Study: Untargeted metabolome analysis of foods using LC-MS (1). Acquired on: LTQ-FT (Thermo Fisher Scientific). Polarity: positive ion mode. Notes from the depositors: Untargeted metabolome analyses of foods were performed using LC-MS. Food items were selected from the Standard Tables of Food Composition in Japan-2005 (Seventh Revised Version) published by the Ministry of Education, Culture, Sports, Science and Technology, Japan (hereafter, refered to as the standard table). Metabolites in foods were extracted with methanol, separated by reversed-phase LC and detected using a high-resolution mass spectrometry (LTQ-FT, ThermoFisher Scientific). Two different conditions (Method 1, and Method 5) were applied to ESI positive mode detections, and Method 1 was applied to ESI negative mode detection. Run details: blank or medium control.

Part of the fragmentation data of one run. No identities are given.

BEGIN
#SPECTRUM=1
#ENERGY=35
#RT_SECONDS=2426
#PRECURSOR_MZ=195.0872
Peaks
88.936=146 132.949=79 138.001=999 153.835=104 176.928=130
END

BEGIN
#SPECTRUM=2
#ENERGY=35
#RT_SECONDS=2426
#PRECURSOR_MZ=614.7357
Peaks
234.278=162 358.142=525 488.539=462 499.204=378 605.287=999
END

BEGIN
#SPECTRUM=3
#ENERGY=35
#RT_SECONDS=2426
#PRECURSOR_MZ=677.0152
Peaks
283.254=230 372.363=437 383.745=815 403.235=267 581.063=588 607.096=514
638.719=347 640.628=260 653.929=777 667.279=999
END

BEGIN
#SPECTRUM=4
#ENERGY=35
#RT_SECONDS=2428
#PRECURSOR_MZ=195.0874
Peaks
138.000=999 153.859=117 177.047=51
END

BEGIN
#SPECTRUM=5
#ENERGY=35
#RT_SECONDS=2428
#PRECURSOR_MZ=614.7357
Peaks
258.020=784 298.762=214 386.090=405 442.211=210 468.137=409 487.358=267
573.829=519 596.387=733 597.183=213 600.504=999
END

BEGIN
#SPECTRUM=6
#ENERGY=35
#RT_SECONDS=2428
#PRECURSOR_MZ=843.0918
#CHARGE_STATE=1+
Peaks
224.089=188 662.294=410 756.859=999 759.834=732 783.083=577
END

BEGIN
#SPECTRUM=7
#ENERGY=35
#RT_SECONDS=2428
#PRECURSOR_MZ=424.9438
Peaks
243.259=146 341.265=127 365.274=519 367.986=123 379.193=174 382.026=149
389.245=132 395.053=165 407.059=999 407.894=183
END

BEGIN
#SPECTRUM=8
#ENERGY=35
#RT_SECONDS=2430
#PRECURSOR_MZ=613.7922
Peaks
228.177=252 437.102=519 505.176=999 533.203=335 578.107=559 595.144=696
595.979=260
END

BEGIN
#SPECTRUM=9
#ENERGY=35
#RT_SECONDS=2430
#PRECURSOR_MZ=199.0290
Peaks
83.078=144 92.949=77 94.897=68 96.935=168 106.941=70 121.044=67
127.972=92 157.996=999 178.016=76 181.226=124
END

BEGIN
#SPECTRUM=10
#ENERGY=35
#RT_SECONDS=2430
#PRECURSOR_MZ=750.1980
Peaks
203.533=444 703.890=478 735.969=999
END

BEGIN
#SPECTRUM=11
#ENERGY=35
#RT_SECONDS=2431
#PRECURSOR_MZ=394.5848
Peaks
152.508=358 293.154=672 348.951=231 376.495=357 377.385=999
END

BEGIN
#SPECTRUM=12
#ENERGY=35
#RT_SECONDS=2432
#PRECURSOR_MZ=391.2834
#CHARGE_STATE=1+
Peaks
149.101=729 149.944=234 167.213=179 167.963=280 186.989=121 261.739=269
279.735=999 357.257=268 365.085=97 374.234=320
END

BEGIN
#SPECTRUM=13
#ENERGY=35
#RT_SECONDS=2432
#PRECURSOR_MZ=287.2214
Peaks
175.094=200 186.903=142 194.930=158 198.871=300 222.790=147 225.006=244
241.131=360 245.929=145 259.165=245 269.133=999
END

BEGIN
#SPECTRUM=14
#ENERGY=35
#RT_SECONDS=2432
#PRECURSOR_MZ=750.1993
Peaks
210.034=258 713.907=264 716.559=940 727.571=999
END

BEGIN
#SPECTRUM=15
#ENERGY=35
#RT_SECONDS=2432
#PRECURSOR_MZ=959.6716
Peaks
844.499=508 890.069=276 938.673=999 940.912=347
END

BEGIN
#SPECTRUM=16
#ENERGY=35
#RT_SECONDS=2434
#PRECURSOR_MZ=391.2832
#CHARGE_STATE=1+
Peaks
149.010=999 150.055=359 167.867=118 278.898=216 280.030=443 301.128=73
311.101=74 349.074=89 351.242=80 356.271=51
END

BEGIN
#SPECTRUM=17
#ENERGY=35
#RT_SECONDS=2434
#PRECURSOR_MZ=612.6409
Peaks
315.886=999
END

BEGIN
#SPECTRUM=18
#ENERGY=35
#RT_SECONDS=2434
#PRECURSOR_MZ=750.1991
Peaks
275.899=999 621.897=594 685.504=276
END

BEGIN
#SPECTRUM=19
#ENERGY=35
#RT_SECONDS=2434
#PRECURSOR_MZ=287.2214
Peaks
98.889=89 125.141=94 174.962=253 211.090=120 214.207=295 245.275=408
256.052=110 259.169=536 268.986=999 278.241=290
END

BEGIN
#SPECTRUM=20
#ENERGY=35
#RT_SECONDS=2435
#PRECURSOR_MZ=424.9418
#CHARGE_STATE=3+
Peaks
174.986=666 220.221=528 336.243=283 381.305=999 407.504=363
END

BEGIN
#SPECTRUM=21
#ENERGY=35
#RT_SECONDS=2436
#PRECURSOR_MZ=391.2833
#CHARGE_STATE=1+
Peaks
148.899=999 149.934=468 166.937=627 198.867=151 259.044=142 261.839=179
280.017=940 351.271=205 373.991=121 374.985=256
END

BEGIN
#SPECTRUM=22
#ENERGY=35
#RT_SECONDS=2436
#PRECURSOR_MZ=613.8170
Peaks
290.328=111 455.408=397 473.443=155 526.208=937 544.493=87 549.064=311
576.918=999 586.810=133 595.224=166
END

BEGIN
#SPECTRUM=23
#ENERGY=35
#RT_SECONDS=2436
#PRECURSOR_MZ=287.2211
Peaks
110.928=95 183.183=82 187.100=201 216.063=131 223.013=394 229.107=104
241.271=149 246.147=639 250.893=125 269.191=999
END

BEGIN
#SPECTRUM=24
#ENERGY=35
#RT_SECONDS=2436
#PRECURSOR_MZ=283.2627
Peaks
98.977=73 177.103=140 184.927=54 236.177=88 239.076=52 241.096=137
241.966=103 247.233=142 265.183=999 266.321=54
END

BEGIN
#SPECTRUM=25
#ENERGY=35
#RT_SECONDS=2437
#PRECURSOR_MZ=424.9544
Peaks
185.168=701 344.401=283 381.410=321 404.168=995 406.207=999
END

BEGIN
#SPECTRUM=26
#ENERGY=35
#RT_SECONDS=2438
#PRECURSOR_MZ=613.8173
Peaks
301.209=488 313.260=713 434.168=326 500.810=999 515.498=957
END

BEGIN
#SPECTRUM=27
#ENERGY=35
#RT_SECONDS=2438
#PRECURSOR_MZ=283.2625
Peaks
109.009=199 121.087=164 151.021=124 185.016=86 213.125=189 227.081=109
237.141=212 242.035=360 256.870=96 265.308=999
END

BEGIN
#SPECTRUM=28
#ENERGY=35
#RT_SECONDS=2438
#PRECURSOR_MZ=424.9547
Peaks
150.083=496 272.899=212 313.231=185 322.050=585 363.025=341 378.909=166
388.773=226 407.381=999 409.906=451
END

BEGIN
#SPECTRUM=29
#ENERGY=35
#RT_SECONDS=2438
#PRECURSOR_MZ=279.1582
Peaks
132.848=262 149.012=950 167.033=999 220.942=305 234.873=220 242.795=250
244.205=236 251.150=281
END

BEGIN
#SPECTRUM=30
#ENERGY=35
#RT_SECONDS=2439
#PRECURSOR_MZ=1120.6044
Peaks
656.360=999
END
